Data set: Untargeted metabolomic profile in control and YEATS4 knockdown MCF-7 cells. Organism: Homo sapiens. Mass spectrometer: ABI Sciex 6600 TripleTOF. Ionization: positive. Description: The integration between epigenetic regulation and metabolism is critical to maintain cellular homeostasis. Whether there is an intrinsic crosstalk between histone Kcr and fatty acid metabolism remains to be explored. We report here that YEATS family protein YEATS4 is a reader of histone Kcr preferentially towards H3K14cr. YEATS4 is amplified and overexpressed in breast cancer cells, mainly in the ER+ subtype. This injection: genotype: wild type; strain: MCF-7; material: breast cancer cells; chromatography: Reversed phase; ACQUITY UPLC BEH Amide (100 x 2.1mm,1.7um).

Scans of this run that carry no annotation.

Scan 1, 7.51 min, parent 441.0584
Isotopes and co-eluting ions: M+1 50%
# m/z,intensity
361.096,100
258.121,60
273.120,60
97.030,40
104.117,40
122.073,40
184.082,40
225.100,40
255.109,40
343.073,40
423.189,40
44.951,20
130.015,20
134.031,20

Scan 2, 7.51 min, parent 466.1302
# m/z,intensity
206.065,100
319.079,26
142.033,17
146.993,17
155.025,17
162.029,17
180.041,17
216.046,17
234.058,17
250.123,17
273.064,17
337.082,17
361.077,17
82.981,9

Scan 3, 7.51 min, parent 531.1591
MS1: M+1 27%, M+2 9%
# m/z,intensity
184.082,100
86.099,2

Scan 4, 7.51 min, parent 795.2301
# m/z,intensity
184.082,100
86.099,3
444.785,3
644.058,3
781.316,3
148.149,1
154.128,1
180.192,1
185.136,1
198.133,1
207.079,1
221.090,1
256.158,1
299.708,1

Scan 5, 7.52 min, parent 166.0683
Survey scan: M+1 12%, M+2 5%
# m/z,intensity
71.075,100
86.100,100
103.058,60
120.086,60
121.040,40
56.052,20
58.067,20
79.971,20
80.974,20
83.002,20
84.001,20
86.999,20
93.073,20
95.051,20

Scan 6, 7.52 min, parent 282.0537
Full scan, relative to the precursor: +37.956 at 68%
# m/z,intensity
162.956,100
104.110,75
184.082,50
86.102,30
74.063,20
98.065,20
102.061,20
120.077,20
134.099,20
144.070,20
198.080,20
60.081,10
87.039,10
97.027,10

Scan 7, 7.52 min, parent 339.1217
# m/z,intensity
184.080,100
86.098,12
125.007,5
60.083,2
181.068,2
72.079,1
105.113,1
155.084,1

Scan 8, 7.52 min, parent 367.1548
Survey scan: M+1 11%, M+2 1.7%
# m/z,intensity
184.080,100
104.110,15
86.099,4
125.002,2
60.082,1

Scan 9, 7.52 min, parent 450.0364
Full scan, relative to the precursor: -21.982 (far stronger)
# m/z,intensity
184.082,100
200.943,14
250.101,7
104.111,5
216.993,5
86.099,5
296.962,5
125.002,4
136.066,3
97.031,2
60.082,1
71.074,1
290.048,1
290.970,1

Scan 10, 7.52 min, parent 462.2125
# m/z,intensity
462.212,100
341.033,70
347.180,59
184.080,31
73.049,19
273.131,19
429.099,19
197.106,15
232.157,15
312.145,15
97.031,10
127.050,10
147.071,10
152.064,10

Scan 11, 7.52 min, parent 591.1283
# m/z,intensity
591.136,100
184.076,96
244.048,82
250.112,49
450.035,38
342.030,23
438.056,23
475.145,23
573.122,23
314.987,15
347.193,15
416.047,15
445.052,15
456.071,15

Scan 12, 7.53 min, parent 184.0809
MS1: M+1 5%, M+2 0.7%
# m/z,intensity
86.100,100
125.005,98
98.989,54
71.076,30
45.036,10
60.084,10
104.111,6
166.070,3
184.083,3
80.976,2
56.052,2

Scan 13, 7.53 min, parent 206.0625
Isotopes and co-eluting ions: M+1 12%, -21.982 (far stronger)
# m/z,intensity
86.099,100
125.005,77
98.988,54
71.075,29
60.083,10
104.110,6
80.976,5
56.049,4
184.081,3
166.072,3
45.034,2

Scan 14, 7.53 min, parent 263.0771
# m/z,intensity
185.972,100
184.973,68
86.098,45
87.101,32
203.986,18
245.048,11
167.959,10
159.957,9
202.982,8
158.955,7
60.084,6
71.075,6
56.049,4
61.086,4

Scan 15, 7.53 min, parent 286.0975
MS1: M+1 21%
# m/z,intensity
209.006,100
86.098,77
268.084,29
184.973,17
185.968,14
60.085,10
87.103,10
104.111,10
158.955,10
202.988,10
227.025,10
71.079,7
164.986,7
166.961,7

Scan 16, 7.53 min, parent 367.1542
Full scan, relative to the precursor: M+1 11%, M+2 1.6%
# m/z,intensity
184.080,100
104.110,16
86.098,5
125.003,2
60.083,1

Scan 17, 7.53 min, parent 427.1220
# m/z,intensity
184.081,100
244.048,57
104.108,16
368.043,16
86.096,13
350.038,8
409.107,5
427.121,4
177.042,4
130.056,3
71.077,2
72.084,2
125.007,2
198.094,2

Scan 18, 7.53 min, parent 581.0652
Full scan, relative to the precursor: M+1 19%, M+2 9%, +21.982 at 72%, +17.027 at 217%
# m/z,intensity
97.030,100
244.046,24
184.080,9
350.038,9
405.024,9
227.073,6
274.981,6
368.040,6
378.108,6
409.104,6
507.177,6
76.888,3
86.100,3
104.102,3

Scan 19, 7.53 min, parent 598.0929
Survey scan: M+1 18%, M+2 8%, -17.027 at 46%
# m/z,intensity
97.031,100
405.024,60
274.983,8
307.041,8
292.994,8
227.071,4
176.999,1
209.063,1

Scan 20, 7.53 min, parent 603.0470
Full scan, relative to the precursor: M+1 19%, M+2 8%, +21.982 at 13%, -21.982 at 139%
# m/z,intensity
427.011,100
405.027,15
97.030,12
329.026,4
347.041,4
296.958,3
249.062,3
307.041,3
314.975,2
383.998,2
200.942,2
292.992,2
274.981,2
227.071,2

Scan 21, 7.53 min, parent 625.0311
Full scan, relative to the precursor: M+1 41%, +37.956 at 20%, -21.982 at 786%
# m/z,intensity
427.011,100
448.989,89
369.020,28
625.040,18
204.092,14
347.036,11
138.060,7
296.970,7
314.980,7
318.998,7
329.023,7
351.001,7
97.024,4
112.053,4

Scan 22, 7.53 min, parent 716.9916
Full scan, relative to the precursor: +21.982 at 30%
# m/z,intensity
619.005,100
442.970,88
448.983,24
460.977,18
540.964,18
184.080,12
216.906,12
328.936,12
141.884,6
183.148,6
204.068,6
362.970,6
369.020,6
405.052,6

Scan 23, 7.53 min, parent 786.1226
# m/z,intensity
184.080,100
786.119,10
530.105,10
610.075,9
86.100,3
166.070,3
206.061,3
382.114,3
442.985,3
619.029,3
68.080,2
98.988,2
104.111,2
169.905,2

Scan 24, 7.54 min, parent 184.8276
# m/z,intensity
87.103,100
98.988,68
125.005,68
126.008,38
72.079,21
61.087,9
71.076,7
105.113,6
45.034,6
60.081,5
167.073,5
80.974,4
46.039,4
86.100,3

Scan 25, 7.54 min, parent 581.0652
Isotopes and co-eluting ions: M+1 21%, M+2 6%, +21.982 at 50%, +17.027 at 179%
# m/z,intensity
97.030,100
87.103,96
125.002,76
98.986,67
126.008,34
72.077,23
405.024,17
80.974,14
71.074,9
105.111,9
185.082,9
292.990,9
61.085,7
167.073,7

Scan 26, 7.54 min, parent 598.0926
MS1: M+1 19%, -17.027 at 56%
# m/z,intensity
97.031,100
405.027,66
274.983,9
307.044,8
292.992,7
227.073,4
177.001,2
209.063,1

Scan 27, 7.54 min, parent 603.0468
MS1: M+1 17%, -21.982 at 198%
# m/z,intensity
427.008,100
97.031,18
405.027,15
329.021,4
296.967,4
347.031,3
200.938,3
314.975,3
274.981,2
249.057,2
307.044,2
383.998,2
227.073,2
292.992,1

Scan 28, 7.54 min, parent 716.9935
# m/z,intensity
427.011,100
442.976,48
619.018,38
200.940,7
329.036,7
540.964,7
460.973,5
601.008,5
98.933,2
166.050,2
214.990,2
250.971,2
296.967,2
314.957,2

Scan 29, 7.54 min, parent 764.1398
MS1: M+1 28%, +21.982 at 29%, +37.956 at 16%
# m/z,intensity
184.080,100
86.098,1
125.002,1

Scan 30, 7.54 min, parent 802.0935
# m/z,intensity
184.080,100
626.042,69
802.087,24
546.072,17
86.098,6
125.002,6
45.025,2
53.978,2
104.112,2
131.998,2
149.845,2
162.921,2
173.085,2
184.812,2

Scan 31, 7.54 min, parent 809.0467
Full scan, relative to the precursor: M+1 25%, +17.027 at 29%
# m/z,intensity
405.027,100
97.031,40
484.992,25
809.051,24
307.041,12
274.985,12
292.987,11
501.053,6
227.073,5
711.051,3
325.058,3
176.999,2
289.036,2
372.956,2

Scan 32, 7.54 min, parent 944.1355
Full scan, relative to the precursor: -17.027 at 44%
# m/z,intensity
364.083,100
768.110,14
405.021,11
688.113,9
97.034,7
152.069,7
540.114,7
944.131,7
417.266,5
484.992,5
603.052,5
671.067,5
722.081,5
797.016,5

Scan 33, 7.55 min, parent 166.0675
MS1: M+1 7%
# m/z,intensity
86.096,100
56.050,75
84.001,75
120.091,75
59.075,25
71.082,25
77.042,25
93.068,25
102.014,25
106.989,25
112.012,25
123.914,25
40.010,21
41.910,21

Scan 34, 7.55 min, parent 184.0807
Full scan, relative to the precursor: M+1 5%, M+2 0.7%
# m/z,intensity
125.004,100
86.099,90
98.988,54
71.075,28
45.035,12
60.083,12
104.110,6
166.069,4
184.080,3
80.976,2
56.050,2

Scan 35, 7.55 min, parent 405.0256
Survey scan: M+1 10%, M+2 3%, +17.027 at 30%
# m/z,intensity
86.099,100
125.004,83
98.988,48
97.031,29
71.075,27
60.083,11
104.111,5
166.067,3
184.078,3
56.052,3
80.976,2
45.034,2
113.038,1

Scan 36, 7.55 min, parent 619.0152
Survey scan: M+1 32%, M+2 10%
# m/z,intensity
442.977,100
97.030,26
363.009,11
312.928,7
399.972,7
216.913,6
330.943,6
345.013,4
460.983,4
69.033,3
234.923,3
301.990,3
374.935,3
435.745,3

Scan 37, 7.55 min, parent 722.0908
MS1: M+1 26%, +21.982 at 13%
# m/z,intensity
142.031,100
546.053,39
318.073,8
405.025,6
442.983,6
722.094,2
44.052,2
221.994,2
544.350,2
591.581,2

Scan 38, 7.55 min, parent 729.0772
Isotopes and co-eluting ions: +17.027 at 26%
# m/z,intensity
405.022,100
142.028,96
97.033,43
546.066,39
307.042,31
325.061,31
213.016,16
274.981,16
52.899,8
69.017,8
80.971,8
112.860,8
184.076,8
209.066,8

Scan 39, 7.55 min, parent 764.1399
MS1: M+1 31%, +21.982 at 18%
# m/z,intensity
184.080,100
86.098,1

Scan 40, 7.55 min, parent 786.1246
# m/z,intensity
184.080,100
530.115,6
610.076,4
86.098,2
206.059,2
139.909,2
155.848,2
348.085,2

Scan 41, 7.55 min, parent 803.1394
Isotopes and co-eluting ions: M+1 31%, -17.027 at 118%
# m/z,intensity
223.085,100
184.084,10
627.049,8
134.031,6
405.022,6
88.024,4
546.069,4
626.050,4
53.941,2
67.085,2
70.072,2
177.079,2
195.836,2
318.096,2

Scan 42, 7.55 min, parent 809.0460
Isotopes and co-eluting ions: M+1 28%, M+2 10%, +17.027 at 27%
# m/z,intensity
405.030,100
97.030,54
484.990,28
292.990,25
809.041,22
307.044,13
274.981,12
223.078,10
501.050,10
553.107,4
711.060,4
184.076,3
209.068,3
227.082,3

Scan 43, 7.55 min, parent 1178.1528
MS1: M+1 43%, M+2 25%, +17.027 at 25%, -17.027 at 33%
# m/z,intensity
809.049,100
729.074,45
985.099,27
405.027,20
905.106,15
649.115,8
1161.123,8
581.056,5
598.101,5
97.029,3
293.002,3
372.975,3
484.987,3
501.063,3

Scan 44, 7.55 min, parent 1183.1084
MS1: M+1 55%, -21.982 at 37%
# m/z,intensity
1007.067,100
603.053,88
1183.116,82
927.084,48
831.022,47
809.037,34
751.061,28
427.006,27
729.078,16
779.091,16
985.103,16
405.027,8
604.030,8
671.086,8

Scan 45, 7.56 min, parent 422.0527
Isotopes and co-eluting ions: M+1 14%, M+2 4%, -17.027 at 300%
# m/z,intensity
97.031,100
227.074,2
113.038,2
177.001,1

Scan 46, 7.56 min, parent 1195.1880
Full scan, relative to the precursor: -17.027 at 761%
# m/z,intensity
97.030,100
985.094,70
809.041,61
1161.128,30
905.114,27
729.074,27
649.097,9
1178.143,8
113.038,6
405.019,6
227.076,5
581.063,5
598.094,5
1192.513,5

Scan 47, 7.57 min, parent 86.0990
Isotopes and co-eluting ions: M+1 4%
# m/z,intensity
56.051,100
71.073,21
43.043,10
42.036,8
58.065,8
70.068,8
44.014,4
57.059,4
68.932,4
74.996,4
40.912,2
41.040,2
48.000,2
49.075,2

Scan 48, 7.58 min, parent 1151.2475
# m/z,intensity
1151.245,100
184.084,1
367.157,1
830.082,1
53.038,1
78.894,1
133.839,1
151.102,1
215.049,1
269.306,1
276.143,1
299.966,1
319.081,1
336.014,1

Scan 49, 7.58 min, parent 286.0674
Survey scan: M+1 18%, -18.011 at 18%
# m/z,intensity
209.011,100
86.099,43
104.111,30
268.085,30
184.082,20
184.977,17
158.960,10
166.067,10
166.956,10
176.045,10
194.048,10
202.986,10
227.023,10
60.083,7

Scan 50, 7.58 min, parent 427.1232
# m/z,intensity
244.048,100
368.049,19
350.035,17
86.098,14
409.108,9
104.107,5
427.125,4
72.082,3
184.971,2
198.098,2
177.036,2
184.080,2
231.055,1
338.037,1

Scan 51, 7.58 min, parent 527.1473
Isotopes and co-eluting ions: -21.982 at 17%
# m/z,intensity
206.063,100
146.986,9
244.046,2
86.098,1
184.076,1

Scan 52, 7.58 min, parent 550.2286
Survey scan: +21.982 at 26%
# m/z,intensity
367.157,100
104.110,45
184.080,25
206.065,19
177.038,15
421.096,13
231.051,10
475.112,8
243.053,7
275.028,4
136.041,3
146.991,3
318.070,3
193.069,2

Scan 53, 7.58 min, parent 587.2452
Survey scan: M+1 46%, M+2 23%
# m/z,intensity
180.094,100
206.061,7
551.099,3
367.168,2
184.076,2
489.102,2
104.110,1
135.069,1
148.067,1
306.087,1
475.133,1

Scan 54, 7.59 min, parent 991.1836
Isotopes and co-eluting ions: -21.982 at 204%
# m/z,intensity
991.191,100
180.095,26
367.149,17
815.148,17
184.093,9
187.109,9
226.054,9
238.300,9
240.145,9
250.166,9
304.133,9
389.130,9
397.690,9
453.770,9

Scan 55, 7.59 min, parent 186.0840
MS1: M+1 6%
# m/z,intensity
86.098,100
127.009,90
100.992,59
71.075,25
88.104,11
60.082,10
126.007,9
98.986,8
45.035,5
104.110,4
168.074,3
47.040,3
125.005,3
73.083,3

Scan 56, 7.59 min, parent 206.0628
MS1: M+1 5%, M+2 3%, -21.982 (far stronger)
# m/z,intensity
86.099,100
71.074,64
127.010,16
100.994,10
146.991,10
104.108,6
56.053,4
98.985,4
45.035,2
60.086,2
82.979,2
88.107,2
106.039,2
125.002,2

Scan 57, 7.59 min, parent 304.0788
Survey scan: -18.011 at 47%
# m/z,intensity
184.080,100
86.096,34
125.002,20
146.986,17
206.061,12
60.083,8
194.048,7
212.061,6
166.056,5
84.047,4
98.989,3
156.034,3
56.053,2
85.030,2

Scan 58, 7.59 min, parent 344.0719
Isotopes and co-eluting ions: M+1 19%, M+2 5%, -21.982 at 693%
# m/z,intensity
215.027,100
170.048,75
152.033,65
184.084,34
98.988,21
124.042,18
86.100,15
146.993,15
169.017,11
174.996,11
197.016,11
206.065,11
298.063,11
125.008,7

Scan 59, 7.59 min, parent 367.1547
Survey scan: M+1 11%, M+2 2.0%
# m/z,intensity
184.080,100
104.110,16
86.099,4
125.004,2

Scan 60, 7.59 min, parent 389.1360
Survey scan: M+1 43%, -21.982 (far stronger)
# m/z,intensity
184.082,100
104.110,12
206.063,9
86.099,6
125.004,3
152.061,3
146.986,2
